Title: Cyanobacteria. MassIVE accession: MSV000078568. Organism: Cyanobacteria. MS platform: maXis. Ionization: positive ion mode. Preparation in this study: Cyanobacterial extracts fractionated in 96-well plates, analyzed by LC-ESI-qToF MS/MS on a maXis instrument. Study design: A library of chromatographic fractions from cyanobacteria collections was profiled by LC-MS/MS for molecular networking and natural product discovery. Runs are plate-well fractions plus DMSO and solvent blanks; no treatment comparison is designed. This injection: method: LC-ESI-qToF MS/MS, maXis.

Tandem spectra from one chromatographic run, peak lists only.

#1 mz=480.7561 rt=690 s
478.288	149
448.057	102
442.303	271
441.296	999
440.951	108
440.357	102
395.381	117
383.137	105
334.063	128
271.307	114

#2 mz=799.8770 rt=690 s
797.583	691
797.525	954
796.575	533
735.477	443
521.307	931
520.305	488
519.293	999
497.307	743
430.910	864
226.950	466

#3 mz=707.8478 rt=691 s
705.532	361
704.801	272
663.451	297
573.461	450
572.466	999
552.343	246
479.328	501
277.174	310
264.135	246
263.126	450

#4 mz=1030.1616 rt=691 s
1027.805	331
1027.691	426
1026.827	617
725.525	356
717.488	999
639.592	331
595.488	604
592.499	312
590.495	458
226.957	325

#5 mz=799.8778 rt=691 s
797.570	448
797.515	668
796.650	386
617.494	407
522.307	455
521.308	999
519.293	813
497.305	709
261.238	393
226.948	530

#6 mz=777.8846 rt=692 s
775.527	366
774.518	731
713.540	162
712.540	409
711.539	999
709.482	150
708.546	170
707.541	196
520.305	168
226.951	435

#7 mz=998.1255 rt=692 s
996.524	264
993.670	236
731.368	224
685.464	999
566.494	216
565.499	264
564.501	291
430.911	260
321.137	220
221.160	220

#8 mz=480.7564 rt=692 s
478.292	211
444.115	211
442.306	543
441.300	999
434.323	241
433.322	228
256.261	181
243.125	194
181.164	190
111.121	246

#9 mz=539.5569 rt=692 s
537.582	429
537.448	549
537.406	292
493.556	236
470.337	815
469.328	999
400.178	305
399.163	223
300.254	489
61.950	257

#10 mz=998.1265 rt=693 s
995.736	437
995.640	437
938.544	455
687.462	500
686.468	785
685.458	999
564.502	687
548.606	437
335.216	723
226.954	633

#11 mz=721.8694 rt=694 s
719.518	999
719.141	358
718.809	722
718.620	540
718.577	513
685.426	580
655.529	445
653.533	405
438.495	398
226.949	419

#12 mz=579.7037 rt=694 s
576.493	331
540.332	316
539.322	999
520.606	257
483.340	282
379.917	272
301.159	282
239.239	262
226.949	247
184.951	292

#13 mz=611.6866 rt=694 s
609.542	429
609.393	466
608.628	472
608.475	999
391.333	331
390.335	778
388.846	392
360.325	484
359.218	362
146.113	386

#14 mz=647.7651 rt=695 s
645.414	681
644.594	647
580.483	636
563.384	999
430.931	636
391.244	806
362.924	590
362.264	579
335.224	976
230.146	579

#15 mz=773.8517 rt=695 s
771.490	98
518.277	255
517.275	515
499.312	86
498.311	381
497.309	999
475.326	72
314.279	83
313.272	182
239.232	115

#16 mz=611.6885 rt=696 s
609.538	171
609.387	298
391.336	338
390.330	999
361.320	200
360.320	240
359.210	186
356.219	144
244.077	192
185.128	173

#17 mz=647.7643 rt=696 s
645.577	633
645.561	949
645.522	613
645.460	940
645.396	722
644.576	722
511.279	672
391.254	643
335.214	613
226.951	999

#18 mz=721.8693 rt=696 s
719.812	475
719.632	432
719.549	999
718.819	864
718.462	553
717.790	368
688.882	404
685.436	744
535.277	475
370.253	368

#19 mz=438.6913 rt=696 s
431.168	959
423.284	899
374.261	979
373.168	859
362.108	879
317.035	839
283.324	919
256.270	839
242.281	819
149.030	999

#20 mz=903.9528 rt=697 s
773.517	379
625.267	999
607.255	340
566.247	297
565.244	515
539.263	452
538.255	795
503.244	295
469.329	290
455.314	296

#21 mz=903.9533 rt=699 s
626.271	562
625.267	999
607.259	265
581.279	272
565.243	379
539.262	212
538.258	645
537.250	305
521.254	233
504.245	182

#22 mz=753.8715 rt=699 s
733.522	335
590.484	248
589.479	504
571.473	180
421.261	193
333.244	208
314.276	255
313.274	999
259.203	400
241.195	180

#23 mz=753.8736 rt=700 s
751.523	276
734.532	257
590.484	411
589.479	446
571.471	227
333.245	383
314.276	324
313.273	999
259.204	232
175.143	309

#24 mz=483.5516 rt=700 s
481.554	452
481.339	219
481.269	621
480.550	999
463.456	214
442.297	383
441.296	611
189.023	293
175.028	238
119.080	229

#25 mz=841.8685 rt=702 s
839.665	56
795.495	48
775.524	150
774.520	408
773.516	999
518.287	54
517.279	77
498.307	58
497.305	127
321.181	39

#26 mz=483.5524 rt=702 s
481.551	877
481.327	119
481.258	587
480.552	999
442.306	137
441.296	281
364.254	153
292.198	156
282.320	147
157.122	125

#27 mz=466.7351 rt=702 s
464.524	999
464.268	505
461.798	505
387.393	505
382.171	647
344.031	494
329.167	823
244.289	564
243.296	517
240.269	576

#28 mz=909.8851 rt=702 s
906.637	64
775.523	135
774.520	472
773.514	999
586.480	56
517.284	67
498.317	89
497.309	82
494.568	58
469.321	56

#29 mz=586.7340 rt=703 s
584.517	374
571.486	163
566.513	218
333.243	374
321.258	149
313.273	999
310.276	197
259.204	387
241.195	199
135.114	263

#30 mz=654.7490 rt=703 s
652.427	148
651.499	187
651.430	175
588.487	124
587.485	361
586.481	999
512.277	94
339.272	94
267.101	100
263.119	102
